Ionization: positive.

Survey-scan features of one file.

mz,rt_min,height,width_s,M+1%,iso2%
261.058,1.30,2.6e1,5,-,-
112.054,1.30,2.5e1,3,-,-
147.077,1.30,2.2e1,7,-,-
161.095,1.32,3.9e1,3,-,-
124.044,1.32,1.8e1,3,-,-
451.058,1.34,2.3e1,4,-,-
127.039,1.34,1.5e1,4,-,-
186.966,1.35,1.2e1,8,-,-
189.044,1.36,1.8e1,11,-,-
349.082,1.36,1.0e1,3,-,-
277.040,1.37,3.5e1,4,-,-
322.092,1.37,2.0e1,3,-,-
129.020,1.37,1.1e1,5,-,-
212.955,1.37,1.1e1,3,-,-
464.000,1.38,1.4e1,4,-,-
147.082,1.39,1.2e1,4,-,-
127.042,1.40,1.3e1,4,-,-
145.014,1.40,9.1e0,3,-,-
143.965,1.41,1.4e1,6,-,-
134.047,1.41,1.3e1,5,-,-
104.055,1.42,3.6e1,3,-,-
434.977,1.42,1.0e1,3,-,-
465.982,1.43,1.6e1,3,-,-
308.090,1.43,1.3e1,5,-,-
117.940,1.44,1.1e1,2,-,-
329.939,1.45,1.5e1,5,-,-
461.984,1.46,4.8e1,5,-,-
213.971,1.46,1.1e1,4,-,-
301.992,1.46,1.0e1,5,-,-
323.087,1.47,2.0e1,5,-,-
413.096,1.47,1.5e1,3,-,-
115.039,1.47,1.3e1,6,-,-
123.012,1.48,2.6e1,4,-,-
281.979,1.48,1.1e1,2,-,-
514.144,1.49,1.6e1,4,-,-
363.557,1.49,1.3e1,3,-,-
106.052,1.49,1.2e1,5,-,-
514.130,1.50,1.5e1,4,-,-
485.032,1.50,9.4e0,3,-,-
406.153,1.51,3.1e1,4,-,-
263.966,1.51,2.4e1,4,-,-
229.159,1.51,5.0e1,5,-,-
348.079,1.51,4.4e1,9,-,-
346.134,1.51,2.5e1,4,-,-
201.964,1.51,2.3e1,5,-,-
335.955,1.51,2.2e1,3,-,-
287.986,1.52,1.9e1,5,-,-
130.971,1.54,2.5e1,12,-,-
166.078,1.54,1.2e1,4,-,-
381.082,1.57,2.3e1,10,-,-
256.132,1.57,2.2e1,6,-,-
112.961,1.57,1.3e1,5,-,-
186.964,1.57,1.1e1,4,-,-
170.085,1.58,1.7e1,3,-,-
152.067,1.61,1.4e1,6,-,-
276.001,1.61,1.3e1,3,-,-
228.971,1.62,3.9e1,4,-,-
158.005,1.62,1.0e1,2,-,-
130.968,1.65,2.6e1,5,-,-
121.070,1.65,1.6e1,3,-,-
166.063,1.69,3.4e1,7,-,-
121.065,1.69,2.1e1,5,-,-
381.087,1.71,1.3e1,8,-,-
278.574,1.71,1.1e1,11,-,-
128.957,1.73,3.1e1,16,13,-
182.089,1.73,2.3e1,5,-,-
111.032,1.73,1.0e1,6,-,-
148.067,1.74,9.1e0,5,-,-
323.092,1.75,2.0e1,5,-,-
135.950,1.75,1.0e1,6,-,-
107.952,1.75,1.0e1,5,-,-
385.088,1.76,1.7e1,8,-,-
117.940,1.76,1.3e1,14,-,-
172.062,1.76,1.1e1,5,-,-
128.954,1.78,2.8e1,9,-,-
114.974,1.78,1.2e1,10,-,-
332.134,1.78,1.1e1,5,-,-
130.969,1.78,3.0e1,4,-,-
143.967,1.78,1.6e1,8,-,-
145.937,1.79,2.4e1,3,-,-
322.588,1.81,3.9e1,10,-,-
278.568,1.81,1.1e1,5,-,-
514.134,1.82,4.1e1,8,-,-
323.091,1.82,3.2e1,3,-,-
313.578,1.82,9.1e0,4,-,-
337.090,1.83,1.0e1,3,-,-
158.007,1.85,1.1e1,7,-,-
145.933,1.86,1.1e1,5,-,-
147.050,1.87,4.9e1,3,-,-
130.974,1.87,2.8e1,5,-,-
666.078,1.88,4.3e1,3,65,-
119.054,1.88,3.9e1,4,-,-
152.059,1.89,5.1e1,3,-,-
269.169,1.89,3.7e1,3,-,-
219.056,1.89,1.9e1,3,-,-
269.568,1.89,1.8e1,3,-,-
189.002,1.89,1.5e1,3,-,-
242.565,1.89,1.1e1,3,-,-
538.138,1.89,4.8e1,4,-,-
199.941,1.89,1.1e1,2,-,-
214.981,1.90,9.6e0,3,-,-
260.169,1.91,2.0e1,3,-,-
213.122,1.91,9.1e0,4,-,-
113.967,1.92,3.8e1,12,-,-
241.161,1.92,3.1e1,8,-,-
229.160,1.92,2.9e1,6,-,-
142.055,1.93,2.6e1,3,-,-
189.129,1.93,2.2e1,2,-,-
169.020,1.94,3.8e1,4,-,-
186.962,1.94,2.3e1,4,-,-
205.040,1.94,1.5e1,8,-,-
139.034,1.94,9.1e0,5,-,-
247.135,1.99,2.1e1,3,-,-
322.091,2.02,1.2e1,5,-,-
117.935,2.02,1.0e1,8,-,-
116.074,2.04,2.5e1,4,-,-
284.105,2.05,4.5e1,3,-,-
111.024,2.05,1.6e1,5,-,-
253.124,2.07,1.4e1,3,-,-
145.936,2.08,2.0e1,6,-,-
143.961,2.08,1.3e1,11,-,-
111.028,2.08,1.3e1,3,-,-
117.941,2.11,1.2e1,4,-,-
171.037,2.12,1.8e1,3,-,-
322.097,2.15,1.0e1,3,-,-
145.932,2.16,1.1e1,5,-,-
478.120,2.16,1.3e1,6,-,-
268.107,2.19,1.4e1,5,-,-
481.113,2.20,2.3e1,4,-,-
130.015,2.20,1.3e1,2,-,-
111.022,2.22,2.0e1,16,-,-
102.013,2.23,1.0e1,9,-,-
132.109,2.23,9.5e0,3,-,-
128.955,2.24,4.5e1,29,-,-
156.973,2.25,1.0e1,5,-,-
296.134,2.27,1.9e1,3,-,-
111.984,2.27,9.1e0,5,-,-
203.144,2.28,3.8e1,3,-,-
111.027,2.28,1.6e1,5,-,-
140.050,2.30,1.3e1,3,-,-
130.017,2.33,1.1e1,6,-,-
283.141,2.34,3.5e1,3,-,-
179.052,2.35,1.3e1,9,-,-
374.114,2.37,2.6e1,3,-,-
186.962,2.38,2.9e1,15,-,-
145.936,2.39,1.1e1,5,-,-
102.017,2.40,1.1e1,8,-,-
305.130,2.43,2.9e1,3,-,-
187.068,2.44,2.4e1,4,-,-
111.027,2.44,1.5e1,3,-,-
158.008,2.46,2.6e1,23,-,-
128.958,2.50,3.3e1,5,-,-
219.971,2.51,2.0e1,3,-,-
114.973,2.51,1.4e1,7,-,-
338.109,2.57,1.9e1,7,-,-
115.967,2.57,1.0e1,4,-,-
145.934,2.59,1.5e1,4,-,-
130.971,2.60,5.0e1,66,-,-
137.061,2.60,2.6e1,3,-,-
368.103,2.61,4.2e1,3,-,-
434.165,2.61,2.5e1,5,-,-
112.960,2.63,1.5e1,4,-,-
114.977,2.63,1.3e1,3,-,-
130.013,2.63,1.2e1,6,-,-
158.006,2.64,2.1e1,4,-,-
115.970,2.65,1.3e1,4,-,-
155.037,2.66,1.6e1,3,-,-
102.022,2.66,9.9e0,5,-,-
261.043,2.66,3.3e1,4,-,-
195.131,2.66,1.6e1,2,-,-
165.058,2.68,3.1e1,2,-,-
130.016,2.69,1.4e1,6,-,-
145.931,2.69,1.1e1,2,-,-
308.104,2.71,5.0e1,4,-,-
202.113,2.71,2.5e1,3,-,-
422.175,2.72,2.7e1,4,-,-
201.130,2.74,1.2e1,3,-,-
145.939,2.75,1.2e1,4,-,-
172.004,2.75,9.1e0,9,-,-
259.054,2.77,3.5e1,8,-,-
308.096,2.78,4.2e1,6,-,-
112.017,2.80,1.1e1,8,-,-
145.936,2.82,1.6e1,4,-,-
202.967,2.85,9.1e0,3,-,-
100.511,2.87,9.1e0,16,-,-
112.966,2.88,1.4e1,5,-,-
182.975,2.89,1.1e1,4,-,-
111.990,2.89,1.0e1,5,-,-
114.973,2.90,1.5e1,10,-,-
117.936,2.90,9.5e0,2,-,-
111.024,2.91,3.3e1,8,-,-
229.164,2.92,1.1e1,4,-,-
135.107,2.93,2.9e1,4,-,-
112.020,2.93,1.2e1,3,-,-
169.984,2.93,9.3e0,6,-,-
319.148,2.93,4.5e1,3,-,-
112.965,2.94,1.3e1,3,-,-
158.011,2.97,3.0e1,6,-,-
145.933,2.99,1.3e1,3,-,-
112.015,2.99,1.2e1,6,-,-
